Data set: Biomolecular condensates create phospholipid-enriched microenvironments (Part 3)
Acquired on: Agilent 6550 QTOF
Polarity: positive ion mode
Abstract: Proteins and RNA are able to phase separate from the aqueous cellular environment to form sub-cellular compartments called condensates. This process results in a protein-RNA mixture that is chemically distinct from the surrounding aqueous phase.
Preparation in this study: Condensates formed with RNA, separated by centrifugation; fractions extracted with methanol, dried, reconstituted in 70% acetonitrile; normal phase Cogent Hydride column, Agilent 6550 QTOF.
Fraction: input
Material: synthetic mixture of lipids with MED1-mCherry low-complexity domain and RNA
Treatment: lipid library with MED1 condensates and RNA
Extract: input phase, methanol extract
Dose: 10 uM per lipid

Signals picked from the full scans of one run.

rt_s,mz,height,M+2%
77,801.553,8.6e4,16
78,663.455,1.6e6,10
78,885.370,1.2e6,17
78,902.396,3.1e5,17
79,680.481,9.5e4,11
80,654.335,6.7e5,9
80,896.465,3.0e5,15
80,637.306,2.7e5,9
81,842.454,1.9e5,13
81,741.497,9.7e4,15
81,841.549,5.2e4,24
82,484.255,4.0e6,5
82,556.276,5.4e5,8
82,818.360,4.0e5,13
82,641.445,1.3e5,14
82,405.267,7.6e4,-
82,489.224,6.4e4,-
82,541.392,5.5e4,-
82,537.192,5.2e4,-
83,502.317,3.9e5,-
83,395.207,2.3e5,-
83,636.360,1.9e5,-
83,486.291,1.5e5,-
83,504.280,1.4e5,-
83,506.242,9.5e4,-
83,467.228,6.3e4,-
83,576.303,6.2e4,-
83,562.322,5.9e4,-
83,225.112,5.0e4,-
84,564.339,4.9e5,7
84,448.255,4.7e5,-
84,392.255,2.3e5,-
84,520.276,1.5e5,-
84,502.258,1.2e5,-
84,201.092,5.5e4,-
84,619.388,5.0e4,-
85,413.218,1.8e5,-
85,366.373,1.2e5,-
85,430.244,9.7e4,-
85,519.335,7.3e4,-
86,393.288,1.6e7,3
86,376.261,6.8e6,3
86,751.514,1.2e6,12
86,768.539,3.0e5,12
86,434.313,1.4e5,-
86,773.494,9.7e4,-
87,338.343,7.8e6,3
87,675.678,7.3e5,13
87,226.181,5.5e5,-
87,244.192,1.9e5,-
87,398.242,1.7e5,-
87,208.171,8.9e4,-
87,209.156,7.5e4,-
87,198.185,5.2e4,-
87,421.319,4.8e4,-
88,399.251,4.3e5,-
88,310.311,1.8e5,-
88,354.337,1.1e5,-
88,334.311,6.7e4,-
89,352.321,2.4e5,-
90,336.327,4.4e5,-
91,387.183,5.8e6,3
91,404.209,2.5e6,4
91,267.124,2.3e5,-
91,105.070,2.1e5,-
91,121.066,1.4e5,-
91,381.219,1.1e5,-
91,425.137,9.7e4,-
91,369.173,8.6e4,-
91,281.103,7.3e4,-
91,450.267,6.1e4,-
91,190.124,4.9e4,-
92,285.096,2.4e5,-
92,582.349,6.8e4,-
92,432.240,6.1e4,-
93,510.329,2.6e5,-
93,445.235,2.6e5,-
93,294.207,2.1e5,-
93,394.353,1.8e5,-
93,602.265,1.2e5,-
93,218.119,1.0e5,-
93,354.984,8.1e4,-
93,266.213,6.8e4,-
93,474.307,6.8e4,-
93,370.333,5.1e4,-
94,416.265,1.3e5,-
94,290.161,1.2e5,-
94,377.327,5.4e4,-
94,350.308,4.9e4,-
94,283.119,4.7e4,-
95,458.349,1.3e5,-
96,664.341,7.1e4,-
96,452.396,6.2e4,-
97,228.197,6.5e5,-
97,438.381,3.5e5,5
97,279.095,2.8e5,-
97,548.258,2.2e5,12
97,335.281,7.7e4,-
97,420.333,5.6e4,-
98,502.375,2.0e5,-
